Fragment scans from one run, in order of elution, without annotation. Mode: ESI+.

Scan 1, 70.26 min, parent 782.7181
* 125.000|2
* 146.981|21
* 184.073|100
* 252.268|2
* 264.268|10
* 509.455|1
* 577.518|7
* 599.500|12
* 602.585|1
* 723.489|4

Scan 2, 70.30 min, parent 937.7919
* 416.772|15
* 433.090|25
* 456.536|14
* 555.365|16
* 572.637|20
* 583.897|14
* 592.199|17
* 685.392|32
* 839.891|24
* 893.577|24
* 905.895|32
* 915.953|34
* 919.935|100
* 921.224|26

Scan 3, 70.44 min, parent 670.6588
* 241.284|25
* 255.220|35
* 256.301|51
* 385.366|44
* 411.504|38
* 439.667|45
* 452.365|67
* 480.543|64
* 482.480|25
* 596.606|31
* 606.816|29
* 612.582|34
* 652.595|100
* 653.706|55

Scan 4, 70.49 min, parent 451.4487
* 123.133|2
* 149.153|2
* 167.128|3
* 181.201|2
* 237.262|2
* 279.294|2
* 335.409|2
* 359.417|4
* 361.401|5
* 377.370|11
* 379.415|6
* 397.433|100
* 433.454|3
* 434.404|2

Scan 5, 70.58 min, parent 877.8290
* 327.261|2
* 551.632|2
* 552.658|1
* 573.553|22
* 574.564|5
* 593.633|1
* 599.530|2
* 621.547|37
* 622.552|12
* 859.831|1
* 877.825|100

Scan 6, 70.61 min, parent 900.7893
* 287.209|5
* 288.238|4
* 577.607|33
* 578.634|92
* 579.601|82
* 599.532|4
* 600.584|12
* 601.603|15
* 625.587|4
* 626.624|10
* 627.596|15
* 865.783|7
* 882.911|18
* 883.867|100

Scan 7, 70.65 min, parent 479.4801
* 111.084|17
* 125.101|14
* 167.168|17
* 209.195|16
* 241.217|13
* 299.320|15
* 307.305|18
* 321.713|14
* 335.284|15
* 389.415|31
* 405.486|100
* 406.317|13
* 407.413|61
* 461.345|16

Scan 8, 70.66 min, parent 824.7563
* 523.547|9
* 524.571|30
* 525.588|30
* 549.526|17
* 550.586|65
* 551.577|100
* 552.568|56
* 553.545|61
* 577.600|6
* 578.652|16
* 579.681|26
* 644.821|10
* 662.636|4
* 807.883|18

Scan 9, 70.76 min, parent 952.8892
* 250.829|4
* 529.427|4
* 578.368|4
* 579.692|7
* 586.549|5
* 627.681|4
* 649.617|100
* 650.465|4
* 669.598|56
* 670.428|6
* 781.883|7
* 894.708|7
* 934.861|26
* 936.012|16

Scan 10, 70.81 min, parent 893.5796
* 519.570|80
* 523.615|28
* 559.692|47
* 614.740|48
* 639.776|27
* 757.720|37
* 759.013|75
* 833.795|34
* 834.726|100
* 849.053|29
* 874.957|86
* 876.637|60
* 877.680|39
* 891.688|27

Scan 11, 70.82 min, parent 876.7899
* 552.565|9
* 575.617|14
* 576.570|51
* 577.594|65
* 578.574|55
* 579.624|48
* 601.614|13
* 602.641|44
* 603.635|58
* 604.582|8
* 605.604|11
* 621.660|9
* 841.902|14
* 859.844|100

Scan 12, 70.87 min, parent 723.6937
* 361.315|19
* 364.197|58
* 580.657|11
* 599.731|63
* 600.769|22
* 625.586|50
* 649.568|17
* 663.617|16
* 665.474|13
* 679.425|17
* 681.629|94
* 705.586|55
* 706.630|100
* 707.615|21

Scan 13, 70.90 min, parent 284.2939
* 88.051|2
* 114.102|2
* 121.135|2
* 125.092|3
* 130.027|3
* 149.126|4
* 150.173|2
* 164.209|3
* 185.204|3
* 191.233|2
* 248.224|58
* 249.224|5
* 266.209|100
* 267.249|10

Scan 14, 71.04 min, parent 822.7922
* 95.085|37
* 95.889|20
* 184.073|87
* 239.239|28
* 347.906|21
* 371.241|20
* 410.795|20
* 439.882|27
* 509.266|23
* 523.472|25
* 549.484|100
* 551.501|100
* 577.511|33
* 732.287|19

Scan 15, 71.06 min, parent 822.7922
* 220.184|33
* 357.015|36
* 379.387|31
* 549.691|27
* 639.553|32
* 642.415|100
* 660.798|26
* 747.932|29
* 790.122|44
* 790.991|92
* 795.975|67
* 804.714|58

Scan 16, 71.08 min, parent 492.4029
* 168.057|14
* 226.079|100
* 241.184|86
* 270.078|21
* 437.168|63
* 439.400|53
* 460.189|77
* 473.387|87

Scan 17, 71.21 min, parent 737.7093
* 124.848|2
* 125.000|2
* 137.131|2
* 184.073|100
* 185.077|30
* 186.077|23
* 187.079|3
* 209.006|2
* 254.246|2
* 307.082|2
* 344.130|2
* 377.068|2
* 701.090|2

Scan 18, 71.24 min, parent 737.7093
* 184.033|58
* 185.079|29
* 186.061|24
* 341.286|20
* 387.085|22
* 597.589|22
* 665.497|16
* 677.617|19
* 691.559|25
* 692.857|37
* 702.522|39
* 704.459|19
* 719.839|100
* 720.743|72

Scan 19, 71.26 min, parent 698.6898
* 284.318|37
* 311.323|34
* 312.226|51
* 313.274|42
* 424.476|78
* 425.469|62
* 452.306|100
* 453.469|96
* 481.560|32
* 600.565|32
* 601.640|48
* 680.766|69
* 681.700|60
* 682.677|52

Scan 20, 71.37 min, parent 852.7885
* 549.495|1
* 550.671|2
* 551.597|26
* 552.562|67
* 553.550|63
* 577.614|23
* 578.607|84
* 579.592|100
* 580.589|3
* 581.607|2
* 834.832|2
* 835.869|22

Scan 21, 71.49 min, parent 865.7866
* 288.134|38
* 308.188|35
* 362.383|35
* 451.479|27
* 466.281|54
* 684.449|28
* 804.174|45
* 808.207|62
* 809.917|34
* 848.770|52
* 849.711|100
* 850.950|32
* 854.338|31
* 860.429|46

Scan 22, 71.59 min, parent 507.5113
* 177.219|2
* 181.172|1
* 209.207|2
* 227.193|1
* 257.323|1
* 278.818|2
* 367.307|1
* 415.684|4
* 433.481|19
* 435.415|4
* 453.497|100
* 454.787|1
* 489.463|2
* 507.517|70

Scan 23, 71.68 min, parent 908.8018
* 597.571|7
* 599.565|26
* 600.590|11
* 601.620|28
* 602.594|17
* 604.687|7
* 623.507|70
* 624.528|48
* 625.626|100
* 626.558|54
* 627.631|22
* 628.570|17
* 651.629|37
* 652.676|33

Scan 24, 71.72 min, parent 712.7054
* 269.277|23
* 298.151|32
* 327.376|28
* 438.494|23
* 451.480|60
* 452.380|64
* 453.539|78
* 467.651|24
* 480.546|73
* 481.502|100
* 653.512|21
* 694.726|29
* 695.602|97
* 696.517|38

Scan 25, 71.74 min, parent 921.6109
* 529.619|55
* 547.568|48
* 625.732|28
* 635.582|26
* 636.553|25
* 649.245|63
* 665.635|31
* 759.812|25
* 834.644|31
* 836.648|100
* 861.907|31
* 875.694|24
* 902.965|65
* 904.071|25

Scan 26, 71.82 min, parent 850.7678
* 484.507|21
* 551.517|26
* 553.537|22
* 577.589|100
* 607.119|21
* 645.745|27
* 716.699|26
* 821.987|26
* 831.369|21
* 832.889|78

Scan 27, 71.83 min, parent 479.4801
* 139.095|1
* 163.182|2
* 181.202|2
* 219.244|2
* 247.295|1
* 279.252|2
* 349.213|2
* 405.461|19
* 419.388|2
* 421.298|1
* 425.492|100
* 426.471|5
* 461.451|5
* 462.402|3

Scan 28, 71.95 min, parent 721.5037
* 291.343|23
* 348.410|37
* 349.355|25
* 351.323|100
* 352.356|55
* 366.382|42
* 451.355|23
* 483.287|31
* 490.385|25
* 623.460|28
* 660.567|36
* 674.887|25
* 702.416|27
* 704.715|51

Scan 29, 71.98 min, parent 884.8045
* 599.716|98
* 600.714|80
* 601.697|69
* 866.134|100
* 867.058|81

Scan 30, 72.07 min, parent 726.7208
* 284.247|29
* 311.292|47
* 312.263|66
* 313.252|30
* 339.305|29
* 340.294|47
* 423.407|25
* 424.455|58
* 425.494|50
* 451.453|29
* 452.468|100
* 453.492|87
* 480.489|47
* 481.506|56

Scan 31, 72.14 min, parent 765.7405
* 220.979|63
* 437.307|26
* 520.704|29
* 592.420|42
* 602.733|43
* 723.566|84
* 746.861|100

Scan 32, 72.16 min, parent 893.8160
* 278.971|27
* 480.703|39
* 495.347|24
* 572.558|54
* 638.564|44
* 807.466|28
* 810.000|45
* 810.905|80
* 836.737|100
* 867.348|81
* 876.452|91
* 877.155|55
* 878.045|82
* 878.966|64

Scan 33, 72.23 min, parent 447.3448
* 99.095|11
* 141.073|55
* 149.061|5
* 289.081|100
* 307.151|24
* 411.423|1
* 429.403|7
* 431.218|1

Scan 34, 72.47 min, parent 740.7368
* 297.280|39
* 298.228|53
* 325.272|47
* 326.317|60
* 353.349|32
* 354.319|51
* 424.449|56
* 425.415|59
* 451.468|34
* 452.478|92
* 453.478|66
* 467.476|43
* 480.500|77
* 481.498|100

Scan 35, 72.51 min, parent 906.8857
* 429.169|28
* 465.456|26
* 493.406|29
* 521.706|25
* 577.707|68
* 579.643|36
* 605.635|51
* 607.712|49
* 622.752|23
* 633.613|52
* 635.636|27
* 846.640|25
* 888.766|77
* 889.988|100

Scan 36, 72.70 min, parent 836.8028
* 184.073|6
* 398.290|3
* 487.295|3
* 526.484|2
* 552.498|4
* 651.646|79
* 695.771|3
* 738.655|2
* 777.725|8
* 793.624|2
* 799.025|4
* 800.693|3
* 819.022|2
* 836.793|100

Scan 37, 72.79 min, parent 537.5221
* 126.961|16
* 239.173|15
* 269.320|33
* 281.250|100
* 297.282|15
* 299.322|14
* 368.208|19
* 437.860|28
* 465.548|45
* 482.442|87
* 499.441|20
* 519.675|83
* 524.328|14
* 529.724|30

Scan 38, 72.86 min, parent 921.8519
* 522.657|20
* 577.615|17
* 583.692|14
* 619.853|16
* 639.417|17
* 699.327|14
* 737.712|14
* 738.492|23
* 780.987|14
* 836.721|38
* 863.820|38
* 883.120|20
* 903.829|55
* 905.026|100

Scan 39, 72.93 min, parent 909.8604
* 565.544|22
* 581.535|22
* 608.681|17
* 609.708|32
* 625.617|16
* 809.837|20
* 824.719|31
* 826.891|25
* 852.001|28
* 881.809|21
* 890.992|35
* 892.113|100
* 893.044|29
* 894.893|20

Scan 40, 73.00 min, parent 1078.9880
* 465.265|9
* 551.489|19
* 609.498|7
* 791.857|7
* 808.681|9
* 938.976|11
* 985.785|7
* 1019.662|21
* 1022.385|9
* 1035.375|14
* 1040.112|7
* 1044.694|12
* 1061.223|100
* 1062.198|7

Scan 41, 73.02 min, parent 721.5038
* 291.337|46
* 351.685|44
* 352.792|71
* 479.165|28
* 554.278|100
* 561.815|64
* 589.507|49
* 605.888|21
* 659.498|34
* 661.459|71
* 663.075|51
* 665.482|73
* 675.240|32
* 696.739|22

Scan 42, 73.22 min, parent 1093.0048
* 547.694|16
* 559.530|23
* 637.387|16
* 876.157|17
* 881.026|22
* 1033.194|82
* 1035.014|28
* 1049.762|53
* 1050.546|33
* 1051.243|32
* 1057.518|26
* 1058.203|25
* 1075.465|100
* 1076.203|22

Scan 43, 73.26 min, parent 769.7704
* 510.455|7
* 571.483|8
* 575.172|16
* 575.950|4
* 577.537|4
* 628.696|100
* 671.741|6
* 709.700|8
* 710.772|7
* 713.392|7
* 723.935|7
* 726.575|13
* 751.774|34
* 752.665|11

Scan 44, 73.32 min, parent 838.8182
* 94.014|2
* 106.877|3
* 184.073|100
* 231.966|3
* 311.287|2
* 419.241|2
* 565.163|4
* 577.348|3
* 605.127|3
* 710.278|2
* 714.928|3
* 734.434|3
* 773.536|4
* 802.476|3

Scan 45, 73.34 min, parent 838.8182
* 184.035|41
* 551.615|12
* 652.586|12
* 653.668|100
* 658.960|12
* 679.375|13
* 736.802|13
* 740.762|13
* 753.809|12
* 779.686|34
* 780.716|13
* 791.604|25
* 820.583|64
* 821.345|23

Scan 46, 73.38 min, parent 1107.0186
* 311.232|31
* 390.390|27
* 665.871|22
* 838.020|21
* 903.759|33
* 990.863|22
* 1033.076|21
* 1036.071|28
* 1048.046|64
* 1049.249|25
* 1061.352|24
* 1063.439|26
* 1089.393|100
* 1090.404|56

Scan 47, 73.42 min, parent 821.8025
* 124.891|84
* 168.037|85
* 184.073|100
* 228.940|82
* 365.447|83
* 532.307|81
* 689.976|81
* 731.922|84
* 785.243|84

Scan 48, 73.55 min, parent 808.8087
* 105.873|4
* 146.980|4
* 184.073|100
* 185.077|12
* 199.089|3
* 207.041|4
* 242.296|5
* 264.269|6
* 265.274|7
* 296.258|3
* 351.352|4
* 645.392|5
* 709.378|4

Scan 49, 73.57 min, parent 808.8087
* 184.037|53
* 503.451|19
* 577.624|19
* 626.696|31
* 629.710|54
* 632.049|19
* 647.687|51
* 711.530|27
* 713.739|30
* 750.709|100
* 773.929|38
* 775.627|17
* 792.014|85
* 792.780|39

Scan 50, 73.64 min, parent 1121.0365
* 363.361|35
* 862.038|100
* 911.096|69
* 989.814|51
* 1036.498|49
* 1062.396|51
* 1072.240|62
* 1077.238|48
* 1079.368|75
* 1083.869|37
* 1093.156|34
* 1103.081|72
* 1104.197|86
* 1119.076|38

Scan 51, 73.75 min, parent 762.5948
* 184.011|100
* 185.064|7
* 186.149|2
* 378.360|3
* 392.157|2
* 577.693|6
* 621.555|2
* 663.649|2
* 704.646|2
* 719.307|2
* 743.961|2
* 744.804|4
* 745.804|8

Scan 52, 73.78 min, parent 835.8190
* 138.011|2
* 184.073|100
* 185.076|12
* 265.081|2
* 289.185|2
* 295.975|3
* 388.309|3
* 469.766|2
* 581.515|2
* 586.805|2
* 694.433|2

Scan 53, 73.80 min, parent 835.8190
* 184.058|18
* 185.050|5
* 453.440|3
* 525.619|2
* 536.406|3
* 552.463|8
* 650.751|7
* 775.943|3
* 776.762|6
* 777.725|5
* 793.545|6
* 799.066|3
* 817.814|9
* 835.829|100

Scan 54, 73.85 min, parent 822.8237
* 551.581|37
* 577.536|21
* 579.462|22
* 602.302|20
* 749.639|18
* 760.834|24
* 762.454|16
* 763.501|38
* 765.557|27
* 777.649|20
* 780.488|16
* 787.828|37
* 805.758|100
* 806.709|44

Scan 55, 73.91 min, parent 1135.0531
* 721.761|16
* 753.717|25
* 805.968|46
* 820.693|19
* 957.789|27
* 1075.647|35
* 1087.388|24
* 1089.301|25
* 1091.087|27
* 1099.542|20
* 1105.410|21
* 1112.779|15
* 1116.298|39
* 1117.447|100

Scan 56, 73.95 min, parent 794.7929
* 264.258|17
* 324.996|12
* 409.331|9
* 509.301|8
* 602.659|8
* 614.770|64
* 616.589|22
* 632.765|24
* 651.635|20
* 652.763|26
* 653.610|100
* 751.718|7
* 758.789|7
* 776.502|8

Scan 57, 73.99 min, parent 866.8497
* 537.529|16
* 579.708|25
* 681.615|21
* 683.557|96
* 768.798|22
* 771.610|20
* 777.952|17
* 781.687|23
* 782.675|26
* 807.513|51
* 830.873|22
* 831.967|16
* 848.706|73
* 849.675|100

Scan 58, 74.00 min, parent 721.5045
* 103.084|4
* 111.988|4
* 184.073|100
* 185.076|10
* 246.109|4
* 282.245|5
* 288.760|4
* 376.858|4
* 390.331|4
* 409.054|4
* 479.368|4
* 592.092|5
* 649.856|4

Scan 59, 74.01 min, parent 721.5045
* 401.362|27
* 427.051|23
* 546.464|26
* 564.630|23
* 576.709|33
* 595.613|37
* 597.645|24
* 602.576|25
* 666.535|25
* 676.466|27
* 691.417|35
* 697.030|51
* 703.416|100
* 704.409|48

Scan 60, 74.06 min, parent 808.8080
* 184.130|76
* 185.176|21
* 367.440|86
* 395.456|100
* 409.704|49
* 437.656|27
* 507.461|39
* 521.901|42
* 535.601|40
* 625.512|74
* 628.695|70
* 749.044|22
* 749.663|88
* 790.850|83

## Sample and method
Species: Mus musculus
MS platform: LTQ Orbitrap Velos
Study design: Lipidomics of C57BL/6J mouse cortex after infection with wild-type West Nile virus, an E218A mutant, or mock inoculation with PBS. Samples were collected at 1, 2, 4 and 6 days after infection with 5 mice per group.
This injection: treatment: mock (PBS); strain: C57BL/6J; extract: MPLEx chloroform/methanol, lipid phase; method: LC-MS/MS lipidomics, positive mode, C18 150 mm; material: brain cortex; time: 2 days
Dataset: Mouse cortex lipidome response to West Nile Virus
